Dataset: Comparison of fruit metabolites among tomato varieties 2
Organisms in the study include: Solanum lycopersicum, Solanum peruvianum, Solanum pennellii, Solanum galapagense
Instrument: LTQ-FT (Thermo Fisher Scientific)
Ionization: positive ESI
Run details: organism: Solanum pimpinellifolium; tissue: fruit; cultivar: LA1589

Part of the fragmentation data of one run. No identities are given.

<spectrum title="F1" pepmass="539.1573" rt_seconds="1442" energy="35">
<masses>195.1080 207.0340 249.1298 261.1343 267.0228 273.0899 297.0964 315.1120 339.2006 363.1721 381.1310 399.1859 401.0733 485.1350 502.4581 503.0696 521.0281</masses>
<heights>14 1 13 1 7 32 15 36 17 11 28 3 7 11 2 18 100</heights>
</spectrum>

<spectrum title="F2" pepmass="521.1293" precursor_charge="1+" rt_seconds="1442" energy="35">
<masses>153.0052 195.0169 273.0565 297.1817 315.0568 339.1530 351.0807 365.1143 369.0974 381.0619 383.1442 398.9835 467.1092 485.0135 503.0654</masses>
<heights>3 5 100 8 17 6 1 2 3 14 4 4 2 16 37</heights>
</spectrum>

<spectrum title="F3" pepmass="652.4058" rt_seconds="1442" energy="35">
<masses>383.2291 412.3303 430.3851 472.3255 490.3288 592.3837 634.4568</masses>
<heights>2 8 7 4 3 100 2</heights>
</spectrum>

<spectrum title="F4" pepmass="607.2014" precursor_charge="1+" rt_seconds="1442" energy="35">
<masses>195.0659 227.2130 265.2460 273.1787 315.1092 339.1414 363.2828 381.1515 395.2843 396.3836 399.1440 417.1768 553.0148 571.0866 575.3582 589.0829 591.2513</masses>
<heights>1 2 2 23 5 2 11 4 100 6 2 2 2 6 2 16 2</heights>
</spectrum>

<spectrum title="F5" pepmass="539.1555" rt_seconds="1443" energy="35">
<masses>195.0225 249.1691 261.1187 267.0676 273.0956 297.1483 315.0659 339.2034 363.1749 381.1309 399.0825 401.1082 485.0861 502.9734 521.0433</masses>
<heights>14 11 1 6 33 12 35 14 11 26 3 7 10 16 100</heights>
</spectrum>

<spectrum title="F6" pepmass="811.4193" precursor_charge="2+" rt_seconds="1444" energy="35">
<masses>666.1999 680.2282 681.0402 722.7592 727.7993 736.9009 737.9743 788.4769 793.5740 794.5316 802.0335 995.4551 1066.4524 1164.4771 1165.5121 1166.4719 1222.4728 1223.6372</masses>
<heights>11 44 13 9 4 100 5 19 8 4 4 3 5 7 14 4 5 3</heights>
</spectrum>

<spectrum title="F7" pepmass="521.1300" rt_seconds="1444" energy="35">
<masses>153.0867 195.1361 273.1708 297.1672 315.0855 339.1388 351.1574 363.2213 365.0645 368.9839 381.0533 383.0554 399.0455 484.9794 503.0667</masses>
<heights>3 4 100 7 13 6 2 1 1 3 13 4 3 14 34</heights>
</spectrum>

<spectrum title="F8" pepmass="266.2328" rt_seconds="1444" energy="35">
<masses>138.1253 166.0105 167.1234 174.0354 175.0887 177.1293 195.2064 202.0181 203.0255 220.0434 222.1725 223.1371 224.9873 238.0386 239.0187 248.1346 249.1037 251.1138</masses>
<heights>3 11 7 9 2 2 3 48 2 5 2 3 3 100 6 11 8 2</heights>
</spectrum>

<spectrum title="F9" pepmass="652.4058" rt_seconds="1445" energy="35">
<masses>383.2885 412.4156 430.3317 472.2271 490.3904 592.3343 634.1539</masses>
<heights>2 6 8 5 2 100 3</heights>
</spectrum>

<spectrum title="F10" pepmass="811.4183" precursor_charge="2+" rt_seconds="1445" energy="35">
<masses>666.1378 666.9802 679.9203 680.5464 722.8391 723.5579 728.0192 736.9340 737.9918 788.4515 793.5816 995.3943 1065.3063 1066.4600 1164.5938 1165.5510 1166.5333 1222.6383</masses>
<heights>8 5 11 36 11 4 6 100 4 20 9 3 4 6 11 13 4 7</heights>
</spectrum>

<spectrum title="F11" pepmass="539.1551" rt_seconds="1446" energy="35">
<masses>195.0732 207.1406 249.1480 267.0357 273.1468 297.1537 315.0846 339.2044 363.1887 377.3106 381.1578 399.1613 401.0931 484.9032 502.5004 503.1430 521.0291</masses>
<heights>13 1 15 8 30 14 44 19 11 2 31 4 8 10 2 15 100</heights>
</spectrum>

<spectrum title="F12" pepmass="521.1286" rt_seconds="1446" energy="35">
<masses>153.0887 195.1271 273.1013 297.1657 315.0935 339.1148 351.2106 363.2394 368.9867 381.1207 382.9750 399.0789 401.2139 467.0886 484.9940 502.4581 503.1579</masses>
<heights>3 3 100 7 12 6 2 1 2 11 6 4 2 2 9 1 29</heights>
</spectrum>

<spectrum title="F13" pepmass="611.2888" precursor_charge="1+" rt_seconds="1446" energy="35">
<masses>195.0633 196.1500 236.1584 366.3405 367.3581 369.2237 370.2776 397.2485 398.2456 399.2426 436.0452 437.1465 438.2254 448.2286 449.1712 450.2173 579.3619 593.2406</masses>
<heights>14 9 6 9 12 7 9 28 50 78 6 10 15 19 60 100 45 13</heights>
</spectrum>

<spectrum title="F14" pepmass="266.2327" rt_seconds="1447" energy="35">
<masses>119.1039 138.1068 166.1352 167.0922 174.0521 175.0046 192.0385 202.0086 203.2258 220.9941 222.9840 229.9773 237.9440 248.1767 249.0790 250.1661 257.0395 257.8270</masses>
<heights>2 4 10 8 8 2 2 59 3 2 5 2 100 15 56 3 4 8</heights>
</spectrum>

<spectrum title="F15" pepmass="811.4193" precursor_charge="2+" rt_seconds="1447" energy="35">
<masses>666.1017 666.9899 680.2096 680.9972 722.7784 723.5096 728.1104 736.9316 737.9400 788.3126 789.0254 793.7391 1065.3713 1066.4111 1164.5494 1165.5305 1166.4708 1222.6001</masses>
<heights>9 5 41 13 11 4 4 100 6 13 10 6 4 6 8 15 5 7</heights>
</spectrum>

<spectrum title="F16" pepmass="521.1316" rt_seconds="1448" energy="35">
<masses>153.1782 195.1382 273.0917 285.0555 297.2173 315.0587 339.1439 351.1044 359.1884 369.0678 381.1871 383.0759 391.2671 399.0827 401.0925 467.1677 485.0787 502.9899</masses>
<heights>2 2 100 1 4 8 5 4 2 1 11 3 1 6 2 1 11 26</heights>
</spectrum>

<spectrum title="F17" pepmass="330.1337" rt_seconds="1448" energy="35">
<masses>145.1129 163.0527 168.0903 177.0830</masses>
<heights>5 4 2 100</heights>
</spectrum>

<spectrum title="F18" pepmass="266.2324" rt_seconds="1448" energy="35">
<masses>138.1495 166.0474 167.0829 174.0640 174.9772 195.0629 202.0300 203.0986 206.1679 223.1227 224.9504 230.2075 237.9584 239.1549 248.2098 249.1230 250.9569 257.9954</masses>
<heights>2 12 10 10 2 3 48 3 4 5 2 2 100 4 7 14 2 3</heights>
</spectrum>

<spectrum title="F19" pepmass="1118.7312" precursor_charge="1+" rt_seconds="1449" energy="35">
<masses>491.4023 526.8469 540.2410 648.3555 776.2481 778.4537 837.6943 852.0771 902.3289 922.2059 938.2573 956.2959 1063.9100 1068.5148 1074.8593 1081.8068 1082.6516 1100.1185</masses>
<heights>22 42 23 18 27 100 33 18 47 50 93 61 36 32 64 21 55 67</heights>
</spectrum>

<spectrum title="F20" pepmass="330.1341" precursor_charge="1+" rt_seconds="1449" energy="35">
<masses>145.1302 151.0881 163.1696 168.1501 177.1063</masses>
<heights>5 1 2 1 100</heights>
</spectrum>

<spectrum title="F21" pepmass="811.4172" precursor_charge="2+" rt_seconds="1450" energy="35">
<masses>666.3504 680.3648 681.4202 722.8829 723.5727 728.3987 736.9419 738.0368 788.4750 793.6126 802.2711 995.4189 1066.3729 1164.6704 1165.4985 1166.5601 1221.7283 1222.6213</masses>
<heights>11 51 3 10 4 6 100 7 21 8 4 4 6 9 14 7 4 7</heights>
</spectrum>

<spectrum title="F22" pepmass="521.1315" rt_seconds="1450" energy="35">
<masses>153.0399 179.1655 195.0557 273.1664 297.1703 315.0976 339.1332 351.2570 364.9584 368.9030 381.1379 383.2869 391.1386 399.1417 401.1060 423.1046 485.0694 503.0027</masses>
<heights>4 2 4 100 6 9 5 4 3 1 13 4 2 6 3 2 9 30</heights>
</spectrum>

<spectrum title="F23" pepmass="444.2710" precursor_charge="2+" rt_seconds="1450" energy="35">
<masses>211.9425 242.8826 258.0073 301.3674 324.2239 328.0232 356.1177 391.4898 399.1792 400.2464 408.0954 415.1262 421.3698 426.1599 427.3535 435.1206 532.4177 653.8491</masses>
<heights>4 5 11 4 5 8 35 3 3 5 3 9 10 18 7 16 100 6</heights>
</spectrum>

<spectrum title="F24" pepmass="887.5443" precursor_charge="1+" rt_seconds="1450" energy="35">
<masses>254.3207 322.3187 350.1707 418.3085 515.2510 532.3786 581.4240 609.4113 627.3351 645.4699 694.4568 722.3554 740.4326 758.4978 839.5380 851.4364 857.5182 869.5066</masses>
<heights>11 5 26 17 65 52 13 100 6 10 48 44 63 6 9 14 13 71</heights>
</spectrum>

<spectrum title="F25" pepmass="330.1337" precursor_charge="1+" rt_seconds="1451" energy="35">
<masses>145.1270 177.0857</masses>
<heights>4 100</heights>
</spectrum>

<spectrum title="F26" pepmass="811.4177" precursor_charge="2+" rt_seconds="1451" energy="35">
<masses>666.1944 667.0295 680.2192 680.8826 722.8057 723.6171 736.7479 737.4490 788.3988 789.2501 793.2720 793.9467 801.9147 1066.4413 1164.4696 1165.5583 1222.4207 1223.5884</masses>
<heights>14 5 59 17 9 7 100 39 27 7 5 7 6 12 10 21 11 5</heights>
</spectrum>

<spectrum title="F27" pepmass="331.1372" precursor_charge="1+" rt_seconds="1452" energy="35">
<masses>145.1671 146.0804 177.0585 178.0516</masses>
<heights>5 4 83 100</heights>
</spectrum>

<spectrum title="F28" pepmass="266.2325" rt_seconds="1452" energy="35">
<masses>132.1039 138.0475 166.0464 167.0420 174.0836 195.0983 201.9865 203.0554 209.2501 220.1000 222.2110 222.9699 236.2829 237.9357 238.8639 249.0890 250.9014 257.7159</masses>
<heights>1 6 15 2 6 3 54 2 1 2 1 5 3 100 6 37 1 1</heights>
</spectrum>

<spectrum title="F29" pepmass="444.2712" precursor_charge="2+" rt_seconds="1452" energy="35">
<masses>243.2350 258.1339 282.4422 301.2758 323.2644 327.9858 356.1547 362.4389 368.3468 400.2797 412.2558 415.0960 423.5199 426.1387 427.4972 435.4362 532.4348 702.9624</masses>
<heights>5 9 3 4 4 5 23 5 6 4 6 6 4 31 4 4 100 3</heights>
</spectrum>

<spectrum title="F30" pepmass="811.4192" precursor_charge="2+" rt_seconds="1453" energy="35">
<masses>666.3442 680.1874 680.9113 722.8282 723.5464 736.7485 737.4609 788.5117 793.6497 794.5526 995.4258 1065.4653 1066.4558 1164.5776 1165.5217 1166.6409 1222.5275 1223.5637</masses>
<heights>15 52 21 12 6 100 39 25 11 4 4 4 9 9 20 4 10 3</heights>
</spectrum>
